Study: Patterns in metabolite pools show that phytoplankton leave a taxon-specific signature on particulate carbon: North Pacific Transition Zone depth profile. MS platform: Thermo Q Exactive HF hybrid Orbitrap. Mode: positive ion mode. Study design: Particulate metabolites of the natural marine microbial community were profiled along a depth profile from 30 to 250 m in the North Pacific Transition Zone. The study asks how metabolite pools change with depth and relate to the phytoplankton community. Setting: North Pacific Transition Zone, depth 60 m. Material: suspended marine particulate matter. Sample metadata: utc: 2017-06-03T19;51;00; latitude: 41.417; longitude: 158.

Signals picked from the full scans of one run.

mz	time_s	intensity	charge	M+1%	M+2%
136.076	475	3.3e4	-	-	-
189.087	475	7.4e4	-	-	-
200.103	475	4.6e4	-	-	-
218.139	475	4.4e4	-	-	-
128.107	475	4.4e4	-	-	-
115.059	475	4.4e4	-	-	-
170.129	475	4.3e4	-	-	-
227.510	475	4.3e4	-	-	-
82.066	475	4.2e4	-	-	-
261.160	475	4.0e4	-	-	-
571.150	475	3.8e4	-	-	-
127.098	475	3.3e4	-	-	-
165.062	476	1.8e5	-	-	-
269.088	476	1.7e5	-	-	-
130.050	476	7.1e4	-	-	-
96.056	476	5.8e4	-	-	-
330.141	476	5.6e4	-	-	-
159.076	476	4.9e4	-	-	-
373.962	476	4.2e4	-	-	-
155.118	476	3.9e4	-	-	-
196.108	477	5.2e4	-	-	-
333.081	477	5.2e4	-	-	-
485.133	477	4.8e4	-	-	-
192.113	477	4.3e4	-	-	-
149.071	477	4.1e4	-	-	-
143.154	477	3.9e4	-	-	-
130.106	477	3.6e4	-	-	-
94.546	478	1.6e5	-	-	-
315.158	478	1.2e5	-	-	-
133.076	478	1.0e5	-	-	-
100.112	478	9.6e4	-	-	-
164.118	478	5.0e4	-	-	-
131.162	478	4.5e4	-	-	-
138.091	478	4.4e4	-	-	-
177.077	478	4.0e4	-	-	-
446.153	478	3.7e4	-	-	-
124.038	478	3.2e4	-	-	-
274.151	479	1.4e5	-	-	-
93.058	479	8.7e4	-	-	-
278.211	479	6.7e4	-	-	-
188.128	479	5.5e4	-	-	-
72.045	479	5.0e4	-	-	-
279.159	479	4.9e4	-	-	-
356.279	479	4.5e4	-	-	-
179.118	479	4.0e4	-	-	-
112.060	479	3.8e4	-	-	-
126.086	479	3.7e4	-	-	-
242.158	479	3.6e4	-	-	-
226.180	479	3.6e4	-	-	-
100.059	479	3.3e4	-	-	-
223.895	479	3.3e4	-	-	-
139.052	480	2.5e5	-	-	-
130.967	480	1.6e5	-	-	-
172.133	480	8.7e4	-	-	-
84.045	480	8.4e4	-	-	-
96.058	480	7.6e4	-	-	-
180.113	480	6.7e4	-	-	-
90.055	480	5.6e4	-	-	-
123.055	480	5.5e4	-	-	-
110.080	480	5.2e4	-	-	-
294.097	480	5.1e4	-	-	-
92.050	480	4.8e4	-	-	-
196.144	480	4.5e4	-	-	-
124.112	480	4.4e4	-	-	-
416.987	480	4.2e4	-	-	-
615.261	480	3.7e4	-	-	-
230.150	480	3.6e4	-	-	-
193.144	480	3.3e4	-	-	-
153.139	480	3.1e4	-	-	-
274.057	481	1.2e5	-	-	-
275.143	481	7.8e4	-	-	-
122.006	481	7.5e4	-	-	-
166.083	481	6.8e4	-	-	-
243.593	481	6.2e4	-	-	-
313.000	481	5.4e4	-	-	-
167.082	481	5.4e4	-	-	-
105.045	481	4.3e4	-	-	-
197.008	481	3.6e4	-	-	-
147.055	481	3.5e4	-	-	-
106.053	481	3.1e4	-	-	-
181.031	482	1.8e5	-	-	-
208.100	482	7.3e4	-	-	-
135.067	482	7.2e4	-	-	-
134.071	482	6.7e4	-	-	-
191.093	482	6.4e4	-	-	-
227.514	482	6.2e4	-	-	-
183.028	482	5.8e4	-	-	-
299.160	482	5.1e4	-	-	-
183.073	482	5.0e4	-	-	-
125.045	482	4.4e4	-	-	-
130.061	482	4.1e4	-	-	-
288.144	482	3.5e4	-	-	-
97.065	482	3.2e4	-	-	-
188.038	483	2.5e5	-	-	-
219.899	483	1.2e5	-	-	-
174.124	483	1.0e5	-	-	-
221.897	483	1.0e5	-	-	-
138.475	483	7.3e4	-	-	-
232.119	483	6.4e4	-	-	-
428.275	483	5.6e4	-	-	-
